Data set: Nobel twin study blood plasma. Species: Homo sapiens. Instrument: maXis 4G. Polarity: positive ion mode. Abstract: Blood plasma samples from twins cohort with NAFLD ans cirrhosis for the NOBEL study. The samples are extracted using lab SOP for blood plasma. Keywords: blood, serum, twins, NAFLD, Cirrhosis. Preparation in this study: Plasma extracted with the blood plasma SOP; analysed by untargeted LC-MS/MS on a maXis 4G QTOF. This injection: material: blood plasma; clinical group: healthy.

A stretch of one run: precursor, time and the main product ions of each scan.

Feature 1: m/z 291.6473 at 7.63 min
81.0709:571, 82.0727:329,
104.1064:1000, 105.0729:337,
112.9915:567, 118.9214:454,
129.0744:204, 137.0013:196,
166.0619:221, 171.1156:204,
180.9545:375, 184.0714:971,
192.9546:329, 198.9669:229,
225.0457:304, 237.0854:204,
240.0975:558, 255.2847:238

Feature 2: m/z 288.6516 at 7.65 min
81.0681:113, 84.9588:123,
86.0982:306, 112.9918:206,
121.0179:80, 122.9720:82,
124.9986:219, 130.9985:93,
162.9481:217, 166.0614:123,
180.9595:139, 181.0297:144,
184.0731:694, 188.9232:78,
240.0992:1000, 256.0049:160,
258.0427:85, 277.1556:132

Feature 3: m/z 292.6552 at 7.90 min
79.0551:101, 81.0708:131,
86.0971:331, 93.0715:67,
104.1061:597, 105.1091:105,
112.9916:304, 118.9204:169,
125.0005:70, 131.0010:194,
136.9292:250, 162.9487:133,
166.9431:69, 180.9563:185,
184.0727:1000, 210.9728:128,
239.1460:73, 240.1005:238

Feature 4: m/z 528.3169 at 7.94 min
86.0976:64, 104.1069:105,
105.1125:66, 125.0002:56,
126.0061:60, 184.0729:1000,
185.0760:589, 186.0782:490,
187.0834:134, 188.0826:58,
387.2912:252, 388.3015:55,
449.1978:46, 520.3292:44,
522.3546:44, 525.3652:227,
526.3607:51, 528.3141:371

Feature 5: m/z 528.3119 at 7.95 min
86.0975:169, 104.1077:327,
119.0833:63, 145.1002:60,
158.1170:85, 162.9441:60,
184.0741:795, 185.0761:431,
186.0778:388, 187.0747:90,
240.0977:59, 313.2566:60,
387.2888:404, 388.2973:216,
498.7861:85, 510.2947:192,
525.3644:288, 528.3171:1000

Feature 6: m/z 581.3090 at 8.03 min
98.9882:200, 104.1069:370,
125.0015:357, 136.9333:323,
140.0705:213, 151.1501:187,
155.0111:915, 184.0717:1000,
317.0643:379, 339.2536:208,
339.2872:630, 340.2938:438,
463.2084:170, 475.1920:238,
522.3607:651, 523.3644:430,
546.3246:179, 563.2880:192

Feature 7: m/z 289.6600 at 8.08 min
83.0873:228, 86.0952:250,
95.0835:208, 104.1065:390,
112.9907:210, 113.0959:219,
125.0006:304, 178.9195:210,
184.0739:1000, 196.9309:289,
237.9869:317, 238.0813:191,
240.0987:805, 241.1026:223,
252.9571:174, 256.0036:481,
274.0187:180, 288.1397:195

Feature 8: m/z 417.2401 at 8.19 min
105.0716:190, 109.1033:177,
135.1185:439, 136.9386:181,
155.0135:1000, 159.1179:169,
163.1449:291, 166.0268:165,
184.0735:460, 205.0036:169,
245.2252:473, 263.2354:506,
327.0597:190, 339.1909:245,
361.1381:198, 372.1710:190,
373.3087:177, 414.2292:203

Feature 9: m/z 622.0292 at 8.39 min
109.0999:52, 163.0713:55,
184.0755:76, 212.9181:62,
232.9226:58, 269.9438:74,
309.9567:56, 311.9497:61,
353.9585:61, 387.7725:56,
393.9755:83, 475.9709:66,
476.0076:76, 477.9949:79,
540.0057:166, 544.3125:56,
619.2294:55, 622.0291:1000

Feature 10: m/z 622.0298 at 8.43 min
105.1058:50, 125.9967:70,
140.0703:56, 166.0626:87,
184.0751:363, 186.9663:70,
239.1129:51, 253.9164:50,
274.9317:68, 295.1261:50,
395.2530:49, 413.9774:63,
415.9813:59, 496.0117:50,
540.0057:73, 557.9868:49,
620.4343:141, 622.0283:1000

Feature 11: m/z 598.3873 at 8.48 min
104.1086:333, 131.0839:82,
155.1106:71, 184.0737:1000,
197.0476:79, 227.1196:85,
295.1099:73, 329.1546:76,
341.3074:949, 342.3114:163,
449.2139:91, 449.2549:74,
463.2129:91, 554.7853:74,
567.2310:81, 579.3211:76,
580.3895:98, 598.3910:723

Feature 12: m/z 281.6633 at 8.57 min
86.0934:109, 104.1065:375,
107.0865:106, 114.0952:124,
122.9136:245, 125.0020:434,
136.9325:348, 154.9427:136,
157.0897:118, 162.9477:174,
180.9595:171, 184.0753:912,
197.0838:145, 216.9763:109,
240.0991:1000, 241.1112:159,
260.1494:118, 269.1567:136

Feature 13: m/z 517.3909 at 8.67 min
104.1065:402, 118.9172:68,
123.0785:46, 124.9999:85,
146.9010:71, 184.0750:1000,
203.1402:54, 238.0520:48,
252.9457:46, 284.0825:46,
367.1196:49, 370.7203:53,
415.2633:69, 428.7717:58,
429.3883:48, 457.2934:44,
503.3306:48, 515.3347:47

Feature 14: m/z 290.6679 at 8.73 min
77.0380:419, 81.0696:1000,
83.0805:428, 95.0847:628,
104.1057:933, 111.0812:371,
112.9880:371, 121.0993:419,
122.9090:428, 139.0346:352,
184.0754:819, 198.9747:457,
225.1596:419, 240.0968:924,
241.0970:428, 270.1374:457,
282.1573:381, 287.1311:409

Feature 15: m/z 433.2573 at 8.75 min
130.0747:39, 131.0851:40,
165.0487:47, 168.9866:67,
184.0721:54, 187.1130:54,
262.2513:42, 279.1251:41,
291.1622:71, 309.1655:40,
373.2285:41, 373.3083:68,
383.2874:88, 387.3354:42,
413.2830:42, 413.3279:49,
431.3336:82, 433.2554:1000

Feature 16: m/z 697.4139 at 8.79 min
104.1061:58, 111.0856:23,
124.9988:26, 165.0886:26,
183.0985:27, 184.0729:339,
199.0582:35, 199.1506:23,
271.1212:25, 277.2152:39,
375.1580:30, 417.2272:28,
513.3561:25, 518.3262:25,
693.4749:42, 694.4675:54,
695.4888:23, 697.4105:1000

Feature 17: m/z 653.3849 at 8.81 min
104.1054:23, 111.0814:40,
165.0905:196, 170.0890:32,
184.0706:124, 233.1915:34,
278.2108:26, 281.1324:23,
284.6840:29, 419.2091:27,
444.3535:23, 462.3584:22,
489.3902:25, 556.9046:23,
637.0547:24, 650.4582:70,
651.4535:46, 653.3869:1000

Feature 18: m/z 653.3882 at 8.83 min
95.0891:26, 98.1029:24,
149.0943:25, 161.1150:29,
165.0900:157, 166.0958:67,
167.1028:25, 184.0740:98,
291.2574:36, 390.1781:26,
419.1830:48, 443.3505:66,
461.3608:84, 464.3264:28,
532.7759:25, 650.4560:65,
651.3394:49, 653.3884:1000

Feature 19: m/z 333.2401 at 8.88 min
77.0390:56, 82.0756:42,
84.0888:47, 97.0995:54,
119.0848:48, 161.1312:40,
207.1248:43, 229.9812:43,
241.2676:44, 253.1938:44,
269.1549:49, 273.1006:47,
279.2296:39, 314.0264:89,
328.0167:44, 331.2652:174,
331.3150:51, 333.2380:1000

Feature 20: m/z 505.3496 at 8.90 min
104.1051:97, 121.1017:42,
141.0788:42, 149.1371:50,
184.0721:92, 277.2147:57,
285.2241:55, 317.2489:41,
339.2604:47, 351.2562:45,
405.2239:51, 423.2031:111,
425.2007:78, 428.7250:46,
445.3191:49, 490.3488:56,
503.3331:553, 505.3468:1000

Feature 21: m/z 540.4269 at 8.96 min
102.0923:91, 104.1114:73,
123.1185:216, 124.1236:86,
184.0746:601, 221.0743:65,
277.2111:79, 283.2643:411,
284.2650:103, 305.2401:68,
340.3214:753, 341.3264:160,
347.2957:87, 366.3367:147,
475.3820:73, 494.9214:78,
538.3871:275, 540.4208:1000

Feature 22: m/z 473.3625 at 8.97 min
95.0876:179, 109.1003:97,
147.0812:97, 159.1160:107,
167.1117:101, 184.0740:137,
185.1336:131, 211.1472:98,
231.1715:92, 231.2077:204,
293.2514:88, 329.2470:88,
343.2738:89, 373.3112:95,
377.2691:177, 455.3557:214,
456.3473:232, 473.3596:1000

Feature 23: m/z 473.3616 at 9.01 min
81.0701:204, 123.1199:122,
155.1050:88, 160.1223:131,
189.1637:96, 240.1889:109,
243.1690:118, 289.2194:92,
305.2443:114, 321.2142:122,
343.2637:131, 348.8466:90,
395.3230:90, 409.3059:122,
435.2036:125, 471.3001:187,
471.3405:169, 473.3580:1000

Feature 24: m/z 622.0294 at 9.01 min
104.1068:57, 138.0520:64,
167.0815:51, 179.0648:57,
184.0751:65, 204.9744:62,
227.9264:70, 246.9948:49,
289.2029:48, 289.9449:67,
373.9634:78, 393.9762:124,
413.9730:88, 455.9892:58,
540.0079:101, 558.0306:75,
619.4318:104, 622.0315:1000

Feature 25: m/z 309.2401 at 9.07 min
93.0680:238, 109.1024:132,
151.0774:153, 163.1397:132,
181.0839:164, 209.1559:132,
232.0856:160, 244.1380:146,
248.1267:171, 249.1646:231,
251.1430:182, 253.1343:135,
262.2636:149, 288.1841:135,
297.1717:167, 297.6798:128,
307.2120:146, 309.2411:1000

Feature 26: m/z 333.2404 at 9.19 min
99.0820:35, 111.0800:38,
118.9191:31, 131.0464:30,
153.1180:36, 162.9108:43,
173.0724:55, 178.9661:32,
181.1590:35, 199.1490:29,
216.1267:26, 223.0131:47,
228.1241:36, 240.2684:33,
245.0635:49, 258.8857:46,
320.1855:27, 333.2385:1000

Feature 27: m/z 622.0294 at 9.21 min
83.0817:56, 149.0934:56,
162.0998:68, 184.0748:366,
185.0841:67, 204.9684:58,
205.9277:71, 245.9381:91,
287.9433:86, 331.9530:76,
411.2742:58, 455.9814:63,
475.9912:58, 539.9974:63,
558.0134:78, 597.3301:213,
619.4152:113, 622.0302:1000

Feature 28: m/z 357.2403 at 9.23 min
100.0634:54, 123.1149:66,
124.0703:69, 128.0521:57,
147.1207:55, 149.1333:60,
157.1059:57, 161.1022:58,
171.1143:66, 184.0752:63,
198.1647:63, 217.1507:79,
293.2448:55, 317.2511:103,
319.2640:64, 321.2552:63,
341.9774:70, 357.2419:1000

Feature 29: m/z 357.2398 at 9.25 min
149.0597:57, 155.0876:52,
164.1093:49, 174.9948:54,
184.0744:103, 189.1241:106,
189.1673:61, 208.1228:49,
237.2385:54, 245.2329:50,
257.1060:82, 293.2223:52,
312.1489:49, 319.2598:52,
321.2392:61, 323.2427:50,
355.2772:75, 357.2432:1000

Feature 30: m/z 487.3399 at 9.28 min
81.0699:36, 151.1105:47,
159.1160:38, 223.1737:47,
279.2325:52, 291.2322:40,
305.2542:47, 424.4887:35,
431.3579:59, 448.3420:41,
450.3647:49, 451.3182:38,
453.3485:36, 467.3860:94,
471.3444:51, 473.3666:36,
485.3229:691, 487.3369:1000

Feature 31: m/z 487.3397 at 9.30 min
82.0747:45, 95.0857:41,
133.1026:39, 241.1613:37,
247.1294:41, 262.1563:53,
277.2161:44, 291.2340:42,
297.2429:69, 303.2001:38,
377.2722:42, 431.3513:45,
449.3633:71, 467.3743:93,
471.3412:38, 485.2365:58,
485.3214:524, 487.3385:1000

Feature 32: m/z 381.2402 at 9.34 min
113.0989:83, 121.0919:120,
131.0837:96, 156.0845:92,
167.0897:129, 184.0722:210,
212.1967:83, 236.2350:81,
265.2191:87, 268.2042:83,
270.1803:90, 299.2901:92,
334.1790:114, 341.2430:122,
345.2764:181, 348.2097:105,
363.2449:83, 381.2402:1000

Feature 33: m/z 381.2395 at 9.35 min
121.0616:61, 129.0516:61,
136.9292:82, 147.0806:76,
157.0976:61, 158.1049:109,
172.1072:61, 184.0738:154,
189.1259:65, 227.1769:79,
239.1763:65, 249.1783:64,
262.2531:76, 268.2000:90,
321.2501:67, 323.1533:71,
354.1835:62, 381.2406:1000

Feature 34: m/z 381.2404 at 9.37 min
89.0586:43, 93.0714:81,
121.1015:73, 123.0832:52,
130.9220:43, 133.1014:52,
139.0053:56, 161.0591:67,
184.0737:117, 237.2388:65,
255.0599:47, 270.2224:55,
277.2220:47, 287.2197:45,
324.2031:51, 350.2502:44,
360.3884:47, 381.2411:1000

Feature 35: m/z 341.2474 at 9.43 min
89.9248:90, 95.0868:135,
105.0703:99, 121.1032:90,
133.1049:113, 145.0996:97,
159.1222:85, 161.1325:170,
168.1071:90, 173.1348:218,
184.0748:142, 186.1402:97,
215.1469:87, 240.2286:118,
291.2221:125, 294.2239:109,
309.2220:246, 341.2488:1000

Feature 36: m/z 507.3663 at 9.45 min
119.0867:53, 133.0991:102,
159.1159:46, 161.1338:52,
225.1082:45, 227.1273:271,
228.1291:71, 243.2081:50,
263.2024:61, 339.2511:222,
377.2671:55, 471.3484:50,
473.3662:127, 490.3572:54,
491.3674:55, 492.3661:83,
505.3543:251, 507.3629:1000

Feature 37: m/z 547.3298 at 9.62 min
86.0969:24, 104.1074:45,
184.0741:184, 263.0462:483,
264.0501:38, 319.1099:413,
320.1125:103, 375.1720:981,
376.1748:192, 377.1788:23,
431.2363:398, 432.2372:118,
433.2468:36, 487.2978:1000,
488.3024:318, 489.3004:62,
509.2789:89, 510.2887:27

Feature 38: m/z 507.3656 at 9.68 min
135.1169:148, 227.1288:176,
228.1300:183, 249.1812:104,
263.0493:198, 279.2336:143,
319.1032:187, 320.1108:98,
339.2479:176, 340.2542:107,
375.1726:202, 376.1766:137,
431.2288:186, 487.3009:395,
488.2892:137, 492.3759:117,
505.3552:472, 507.3630:1000

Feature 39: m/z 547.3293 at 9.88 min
109.0996:76, 184.0734:189,
263.0466:464, 264.0496:108,
319.1112:332, 320.1153:115,
375.1720:589, 376.1726:185,
393.1754:74, 431.1981:77,
431.2333:277, 487.2981:816,
488.2995:363, 509.2935:107,
509.3266:61, 527.2866:60,
544.3760:71, 545.4019:1000

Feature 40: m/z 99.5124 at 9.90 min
78.9988:498, 79.9954:139,
83.9946:97, 88.0036:188,
89.0004:246, 94.9614:123,
97.0083:1000

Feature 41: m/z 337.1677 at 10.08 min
131.0014:65, 143.0016:88,
168.9818:60, 169.0154:73,
170.9957:102, 174.9928:105,
182.9919:54, 185.0105:162,
187.0050:75, 189.0066:191,
191.0090:72, 199.0038:85,
201.0024:91, 211.0235:78,
225.0417:186, 239.0564:89,
335.1492:86, 337.1674:1000

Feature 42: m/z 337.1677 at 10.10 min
122.9756:102, 154.9999:126,
156.9790:68, 165.0193:90,
167.0375:83, 170.9924:130,
174.9905:184, 184.0744:186,
184.9890:126, 185.0076:97,
189.0044:297, 198.9972:88,
199.0689:97, 225.0437:187,
239.0592:98, 257.0710:78,
335.1563:144, 337.1692:1000

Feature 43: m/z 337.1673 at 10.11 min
112.9891:590, 130.9996:480,
167.0151:827, 168.0387:457,
171.0306:803, 174.9873:968,
183.0309:504, 184.0758:693,
185.0087:614, 185.0510:504,
186.9815:921, 189.0063:1000,
191.0055:582, 199.0075:693,
209.0116:535, 225.0431:945,
239.0546:716, 335.2963:654

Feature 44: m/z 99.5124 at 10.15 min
78.9995:92, 83.9967:467,
85.9470:41, 88.0042:1000,
92.1123:143, 97.0088:673,
97.1247:105, 98.0077:127

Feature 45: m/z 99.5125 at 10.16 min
78.9982:461, 87.0062:173,
88.0054:461, 93.0018:219,
97.0097:1000, 98.0026:381

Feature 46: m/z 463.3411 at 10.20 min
111.1153:118, 123.1180:158,
133.1008:178, 161.1366:155,
235.2073:140, 263.2050:125,
303.2275:217, 389.3488:128,
411.3271:122, 413.3390:134,
419.3502:129, 429.3342:164,
447.3554:186, 449.3669:196,
460.3473:164, 461.3233:168,
461.3586:157, 463.3416:1000

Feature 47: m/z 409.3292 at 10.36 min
81.0691:30, 85.1033:30,
86.0979:48, 110.1034:29,
125.0014:29, 130.9991:39,
131.0875:35, 155.0405:29,
177.1597:30, 184.0742:162,
207.1434:46, 262.2551:78,
311.2757:33, 354.1992:27,
355.2003:39, 357.1884:27,
407.3163:47, 409.3310:1000

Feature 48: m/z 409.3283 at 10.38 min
93.0650:67, 125.0009:128,
135.1196:57, 184.0730:106,
185.0755:151, 204.1925:66,
213.0405:62, 249.1768:58,
262.2575:104, 281.0751:61,
334.1325:91, 337.1635:62,
339.1883:84, 354.1868:79,
373.3144:77, 392.8123:67,
407.3586:97, 409.3300:1000

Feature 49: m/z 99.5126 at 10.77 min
78.9988:281, 88.0051:913,
89.0018:184, 97.0106:1000,
98.0082:63

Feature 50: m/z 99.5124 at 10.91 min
78.9987:48, 79.9960:71,
80.0817:60, 88.0043:565,
89.0020:48, 97.0097:1000,
98.0082:131

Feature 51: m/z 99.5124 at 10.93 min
78.9989:220, 88.0037:958,
88.0989:25, 89.0022:272,
96.0403:92, 97.0103:1000,
98.0050:222

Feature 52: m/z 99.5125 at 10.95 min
78.9989:131, 83.9969:45,
86.8841:24, 88.0054:756,
89.0019:153, 92.9501:31,
97.0094:1000, 98.0056:271

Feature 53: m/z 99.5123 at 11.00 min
78.9986:236, 88.0045:301,
89.0037:79, 93.0033:89,
97.0102:1000, 97.0555:23,
98.0081:113

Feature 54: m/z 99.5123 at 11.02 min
78.9999:112, 88.0044:742,
89.0020:60, 96.9862:50,
97.0102:1000, 98.0068:80

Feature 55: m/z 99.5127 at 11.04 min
77.9315:52, 78.9988:163,
88.0043:775, 97.0102:1000,
98.0068:176

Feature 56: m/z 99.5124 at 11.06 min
78.9962:235, 88.0046:659,
92.9482:67, 97.0102:1000,
98.0060:250

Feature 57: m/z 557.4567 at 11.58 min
95.0838:56, 119.0866:44,
121.1037:50, 123.0786:50,
130.0835:76, 131.0846:48,
135.1175:60, 145.1001:44,
159.1210:86, 161.1336:97,
175.1496:80, 277.2215:60,
291.2310:95, 305.2414:55,
521.4324:57, 539.4453:54,
554.4254:85, 557.4564:1000

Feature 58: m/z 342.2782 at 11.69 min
81.0694:43, 99.0806:26,
124.9994:208, 126.1366:22,
139.1137:25, 166.9896:21,
172.1721:29, 184.0732:1000,
190.0127:29, 191.0000:23,
213.1306:29, 218.0398:26,
242.0520:23, 256.2656:97,
262.2530:512, 263.2482:31,
264.2655:32, 340.3402:56

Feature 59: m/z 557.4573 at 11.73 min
109.1037:60, 119.0861:71,
123.1188:73, 131.0849:62,
145.1035:59, 161.1307:61,
184.0721:50, 197.1336:54,
255.2178:58, 259.2415:50,
305.2488:62, 379.2389:81,
387.3253:57, 417.3838:51,
539.4296:54, 541.4539:50,
555.4401:58, 557.4587:1000

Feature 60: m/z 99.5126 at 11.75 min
76.9315:67, 88.0048:562,
97.0096:1000, 97.0377:69,
98.0085:247

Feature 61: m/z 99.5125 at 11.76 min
78.9975:113, 79.9953:90,
84.9997:92, 88.0044:693,
89.0025:210, 97.0101:1000,
98.0078:584

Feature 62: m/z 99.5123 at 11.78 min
78.9990:460, 88.0050:699,
89.0009:151, 97.0091:1000,
98.0033:252

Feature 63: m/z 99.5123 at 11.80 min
76.9342:56, 83.9964:222,
84.9966:60, 88.0035:856,
89.0027:159, 97.0088:1000,
98.0071:196

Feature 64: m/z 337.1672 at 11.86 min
97.0998:446, 111.1170:761,
128.9835:739, 147.1174:543,
156.1030:413, 157.0124:402,
164.9930:446, 181.1522:511,
184.0726:1000, 217.0334:696,
262.1359:533, 264.2755:435,
303.2816:413, 303.3105:467,
305.1892:446, 308.6814:478,
321.3127:565, 333.2924:478

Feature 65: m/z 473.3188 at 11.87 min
158.0630:93, 249.0672:529,
250.0759:66, 268.3023:58,
305.1297:756, 306.1393:155,
322.3511:82, 326.2882:184,
327.2919:137, 361.1952:1000,
362.2003:154, 417.1982:93,
417.2578:846, 418.2612:287,
454.3294:63, 471.3140:102,
471.3620:808, 473.3213:682

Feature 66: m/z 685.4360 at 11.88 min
83.0867:10, 103.0780:12,
121.0979:11, 158.9965:10,
167.1748:10, 184.0741:301,
194.9955:9, 211.0087:11,
217.1028:10, 340.2301:12,
347.1741:10, 357.3341:14,
391.2866:11, 442.7889:12,
517.3388:11, 664.4560:29,
665.4647:11, 685.4363:1000

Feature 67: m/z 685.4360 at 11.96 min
86.0953:10, 123.1185:5,
125.0004:18, 183.9136:6,
184.0744:165, 185.0741:10,
281.2493:6, 371.1913:6,
391.2209:5, 552.3281:5,
617.4454:6, 647.3811:6,
664.4730:7, 665.4714:8,
685.4364:1000

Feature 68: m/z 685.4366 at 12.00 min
125.0005:15, 184.0742:282,
185.0773:12, 664.4589:7,
685.4369:1000

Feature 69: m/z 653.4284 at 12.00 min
199.0297:78, 233.0460:70,
262.0344:80, 281.2469:163,
284.0916:71, 299.2590:104,
371.1750:480, 372.1754:95,
373.1895:244, 374.1946:65,
375.1854:127, 389.1815:240,
391.1991:1000, 392.2010:364,
393.1967:495, 394.1965:74,
651.4174:103, 653.4266:679

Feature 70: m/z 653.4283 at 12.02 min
140.9951:51, 170.9933:74,
174.9878:98, 189.0081:80,
281.2548:94, 299.2606:152,
371.1727:209, 373.1912:116,
388.1951:52, 389.1827:130,
390.1892:105, 391.2010:1000,
392.2003:195, 393.1958:263,
394.1989:122, 395.1888:72,
651.4168:56, 653.4191:386

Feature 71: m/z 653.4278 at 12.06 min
109.1007:67, 173.0076:57,
177.0101:63, 184.0402:56,
214.0788:62, 262.0316:65,
281.2450:55, 299.2604:131,
371.1727:66, 372.1735:74,
375.1786:89, 388.1858:55,
389.1838:152, 391.1970:1000,
392.1950:99, 393.1961:338,
394.1917:83, 653.4327:357

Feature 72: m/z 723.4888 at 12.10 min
184.0739:863, 251.0469:55,
327.0782:211, 383.1407:288,
384.1435:88, 439.2043:294,
495.2681:454, 496.2704:165,
551.3304:313, 552.3306:86,
607.3925:131, 608.3912:61,
663.4548:478, 664.4619:226,
665.4609:61, 685.4381:1000,
686.4413:333, 687.4434:73

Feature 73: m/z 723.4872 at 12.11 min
124.9995:72, 184.0736:789,
327.0775:224, 383.1399:212,
384.1449:54, 439.2009:279,
495.2656:485, 496.2711:97,
551.3282:292, 552.3296:73,
607.3923:163, 608.3972:51,
663.4544:449, 664.4569:261,
665.4615:73, 685.4370:1000,
686.4366:328, 687.4432:57

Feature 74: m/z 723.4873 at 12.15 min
124.9987:89, 184.0739:1000,
185.0764:56, 327.0784:75,
383.1400:138, 384.1444:51,
439.2012:122, 495.2686:217,
496.2683:55, 551.3279:171,
552.3294:74, 607.3909:93,
663.4542:385, 664.4625:149,
665.4589:47, 685.4360:635,
686.4427:233, 720.6006:57
